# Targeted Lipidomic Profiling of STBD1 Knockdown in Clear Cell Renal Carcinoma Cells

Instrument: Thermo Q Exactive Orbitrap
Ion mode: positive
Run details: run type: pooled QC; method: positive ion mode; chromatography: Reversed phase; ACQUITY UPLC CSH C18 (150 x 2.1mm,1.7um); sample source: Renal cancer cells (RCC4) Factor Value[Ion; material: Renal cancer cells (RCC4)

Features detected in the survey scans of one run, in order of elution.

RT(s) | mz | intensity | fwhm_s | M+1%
625 | 611.540 | 2.0e5 | 8 | -
625 | 1504.104 | 2.0e5 | 6 | -
625 | 1520.135 | 1.6e5 | 12 | -
625 | 502.293 | 1.6e5 | 9 | -
625 | 1498.151 | 1.4e5 | 6 | 109
625 | 1546.148 | 7.7e4 | 17 | -
626 | 800.558 | 8.8e5 | 9 | 58
626 | 429.089 | 5.3e5 | 8 | -
626 | 669.178 | 5.0e5 | 8 | -
626 | 684.124 | 4.3e5 | 8 | -
626 | 711.215 | 4.0e5 | 8 | 53
626 | 940.669 | 3.9e5 | 6 | 60
626 | 966.685 | 2.2e5 | 6 | 75
626 | 700.217 | 2.1e5 | 6 | -
626 | 683.204 | 1.7e5 | 6 | -
626 | 1480.108 | 1.6e5 | 8 | 112
626 | 806.605 | 1.5e5 | 8 | -
626 | 295.227 | 1.1e5 | 11 | -
626 | 859.846 | 1.1e5 | 8 | -
626 | 413.266 | 1.1e5 | 11 | -
626 | 814.495 | 1.0e5 | 14 | -
626 | 311.221 | 7.5e4 | 22 | -
626 | 614.484 | 7.2e4 | 25 | -
626 | 474.285 | 5.7e4 | 12 | -
628 | 685.142 | 8.6e5 | 6 | -
628 | 750.537 | 7.1e5 | 9 | 34
628 | 670.180 | 3.6e5 | 6 | -
628 | 678.543 | 3.3e5 | 8 | 51
628 | 698.218 | 3.0e5 | 6 | -
628 | 822.539 | 3.0e5 | 8 | 56
628 | 772.525 | 2.9e5 | 8 | 39
628 | 355.069 | 2.8e5 | 6 | -
628 | 221.085 | 2.8e5 | 6 | -
628 | 281.052 | 2.5e5 | 6 | -
628 | 659.597 | 1.6e5 | 8 | 46
628 | 864.511 | 1.5e5 | 9 | -
628 | 781.557 | 1.3e5 | 9 | -
628 | 1430.094 | 1.1e5 | 8 | -
628 | 452.395 | 1.1e5 | 17 | -
628 | 780.550 | 1.1e5 | 11 | -
628 | 355.284 | 8.9e4 | 26 | -
628 | 241.180 | 8.2e4 | 25 | -
628 | 255.232 | 6.9e4 | 48 | -
628 | 338.092 | 5.8e4 | 40 | -
629 | 912.646 | 2.3e5 | 12 | 62
629 | 430.426 | 1.2e5 | 8 | -
631 | 886.630 | 6.2e5 | 9 | 49
633 | 726.541 | 5.0e5 | 11 | 44
633 | 781.622 | 2.8e5 | 6 | -
633 | 748.522 | 1.9e5 | 9 | -
633 | 639.497 | 1.3e5 | 6 | -
633 | 741.560 | 4.4e4 | 6 | -
634 | 759.638 | 6.6e5 | 11 | 45
634 | 589.481 | 4.9e5 | 8 | 40
634 | 852.570 | 4.3e5 | 8 | 43
634 | 992.701 | 3.3e5 | 6 | 59
634 | 636.677 | 2.3e5 | 11 | 47
634 | 563.540 | 1.6e5 | 8 | -
634 | 842.542 | 1.2e5 | 6 | -
634 | 384.347 | 6.7e4 | 6 | -
636 | 970.720 | 2.0e5 | 9 | 46
636 | 665.509 | 1.7e5 | 8 | 50
636 | 670.562 | 1.5e5 | 12 | -
636 | 665.535 | 1.4e5 | 8 | -
636 | 681.484 | 9.6e4 | 6 | -
636 | 1536.131 | 8.9e4 | 6 | -
637 | 1550.211 | 4.3e5 | 8 | 79
637 | 776.556 | 3.9e5 | 9 | 72
637 | 798.091 | 3.1e5 | 8 | -
637 | 660.556 | 2.3e5 | 6 | 33
637 | 1538.146 | 2.0e5 | 8 | -
637 | 1516.168 | 1.8e5 | 6 | 72
637 | 1560.131 | 1.5e5 | 5 | 95
637 | 840.574 | 1.2e5 | 19 | -
637 | 1534.212 | 1.1e5 | 6 | -
637 | 1541.166 | 9.9e4 | 6 | -
637 | 489.945 | 9.7e4 | 29 | -
637 | 750.562 | 9.5e4 | 8 | -
637 | 1514.149 | 9.2e4 | 6 | -
639 | 758.606 | 5.3e5 | 15 | 39
639 | 845.616 | 2.5e5 | 32 | -
639 | 524.540 | 2.4e5 | 5 | -
639 | 1572.191 | 2.3e5 | 11 | 115
639 | 802.572 | 2.1e5 | 12 | 54
639 | 1564.163 | 2.1e5 | 6 | -
639 | 1542.183 | 1.9e5 | 6 | 85
639 | 1191.396 | 1.7e5 | 9 | 119
639 | 1557.198 | 9.6e4 | 12 | -
640 | 796.584 | 6.6e5 | 9 | -
640 | 1602.240 | 5.1e5 | 9 | 101
640 | 1204.403 | 4.9e5 | 9 | 195
640 | 563.458 | 2.3e5 | 8 | -
640 | 1124.904 | 1.9e5 | 12 | 48
640 | 1667.197 | 1.8e5 | 8 | -
640 | 846.670 | 1.6e5 | 12 | -
640 | 1598.708 | 1.6e5 | 6 | -
640 | 686.572 | 1.1e5 | 6 | -
640 | 936.545 | 6.2e4 | 14 | -
642 | 785.654 | 6.8e5 | 9 | 47
642 | 788.677 | 3.9e5 | 12 | -
642 | 833.650 | 3.7e5 | 19 | 51
642 | 1624.226 | 3.6e5 | 9 | 105
642 | 788.715 | 3.1e5 | 9 | -
642 | 1336.223 | 2.5e5 | 6 | -
642 | 1217.413 | 2.2e5 | 11 | 192
642 | 916.679 | 1.8e5 | 12 | 56
642 | 872.569 | 1.4e5 | 11 | 58
642 | 1238.898 | 1.4e5 | 11 | -
642 | 270.214 | 1.3e5 | 42 | -
642 | 866.590 | 9.8e4 | 15 | -
642 | 298.246 | 8.5e4 | 31 | -
643 | 868.557 | 4.4e5 | 15 | 67
643 | 824.110 | 4.0e5 | 11 | 59
643 | 807.634 | 2.3e5 | 8 | -
643 | 852.588 | 2.1e5 | 16 | 44
643 | 1185.043 | 2.0e5 | 5 | 70
643 | 946.574 | 1.9e5 | 17 | 56
643 | 569.463 | 1.3e5 | 22 | -
643 | 921.590 | 1.1e5 | 12 | -
643 | 620.597 | 1.0e5 | 6 | -
643 | 1014.560 | 1.0e5 | 9 | -
643 | 1234.387 | 9.8e4 | 8 | -
643 | 253.216 | 8.1e4 | 50 | -
643 | 314.269 | 6.7e4 | 94 | -
643 | 293.211 | 5.5e4 | 22 | -
643 | 237.221 | 4.6e4 | 19 | -
645 | 822.662 | 5.2e5 | 8 | 53
645 | 904.602 | 4.0e5 | 17 | 49
645 | 848.615 | 1.2e5 | 17 | -
645 | 540.447 | 1.0e5 | 5 | -
645 | 767.579 | 9.5e4 | 8 | -
645 | 940.556 | 7.7e4 | 12 | -
645 | 313.237 | 6.7e4 | 24 | -
646 | 822.602 | 7.7e5 | 6 | 78
646 | 804.591 | 3.5e5 | 8 | 55
646 | 895.577 | 3.1e5 | 17 | 64
646 | 844.642 | 2.0e5 | 8 | -
646 | 757.590 | 1.1e5 | 31 | -
648 | 579.619 | 3.1e5 | 8 | 49
648 | 894.571 | 1.1e5 | 17 | -
648 | 631.470 | 9.9e4 | 9 | -
648 | 288.922 | 6.5e4 | 6 | -
648 | 778.655 | 6.3e4 | 6 | -
648 | 793.594 | 6.3e4 | 14 | -
648 | 243.123 | 4.3e4 | 8 | -
649 | 615.496 | 3.4e5 | 11 | 42
649 | 742.536 | 1.7e5 | 8 | -
649 | 764.520 | 8.9e4 | 7 | -
649 | 579.535 | 8.3e4 | 6 | -
651 | 968.701 | 7.5e4 | 11 | -
653 | 820.621 | 3.7e5 | 19 | 55
653 | 782.604 | 3.3e5 | 19 | 55
653 | 782.651 | 2.6e5 | 11 | -
653 | 642.515 | 1.8e5 | 8 | -
653 | 700.557 | 1.8e5 | 6 | -
653 | 764.641 | 1.2e5 | 11 | 47
653 | 829.798 | 1.1e5 | 32 | 73
653 | 657.486 | 8.5e4 | 16 | -
653 | 798.541 | 7.8e4 | 21 | -
653 | 690.540 | 6.2e4 | 28 | -
653 | 569.965 | 5.2e4 | 16 | -
653 | 754.541 | 4.2e4 | 14 | -
653 | 696.577 | 3.8e4 | 6 | -
654 | 756.635 | 7.8e5 | 7 | 47
654 | 776.559 | 3.3e5 | 10 | -
654 | 738.624 | 2.8e5 | 7 | 48
654 | 622.661 | 2.5e5 | 11 | 45
654 | 636.557 | 1.8e5 | 8 | 32
654 | 1578.143 | 1.8e5 | 11 | 106
654 | 1359.851 | 1.5e5 | 8 | 71
654 | 819.288 | 1.4e5 | 7 | -
654 | 836.653 | 9.1e4 | 8 | -
654 | 789.698 | 7.9e4 | 8 | -
654 | 764.775 | 7.8e4 | 21 | -
654 | 751.563 | 7.0e4 | 42 | -
654 | 1604.156 | 6.3e4 | 11 | 104
656 | 790.533 | 8.1e5 | 13 | 47
656 | 776.618 | 6.3e5 | 10 | 45
656 | 1556.163 | 3.7e5 | 10 | 99
656 | 784.527 | 3.1e5 | 8 | 43
656 | 1534.180 | 3.1e5 | 6 | 82
656 | 846.636 | 3.0e5 | 11 | 61
656 | 677.692 | 2.9e5 | 6 | -
656 | 1518.147 | 2.6e5 | 6 | 88
656 | 786.638 | 2.1e5 | 13 | 45
656 | 1582.178 | 1.3e5 | 8 | 96
656 | 1500.138 | 1.2e5 | 6 | 110
656 | 823.641 | 1.1e5 | 10 | -
656 | 1560.192 | 1.1e5 | 6 | -
656 | 830.524 | 9.2e4 | 6 | -
656 | 366.140 | 9.0e4 | 8 | -
656 | 707.798 | 8.4e4 | 6 | -
656 | 731.520 | 7.9e4 | 13 | -
656 | 1523.121 | 5.8e4 | 6 | -
656 | 859.846 | 5.4e4 | 11 | -
656 | 703.575 | 5.2e4 | 13 | -
656 | 318.300 | 4.6e4 | 32 | -
656 | 283.175 | 4.4e4 | 35 | -
656 | 285.206 | 4.1e4 | 37 | -
658 | 787.670 | 5.1e5 | 6 | -
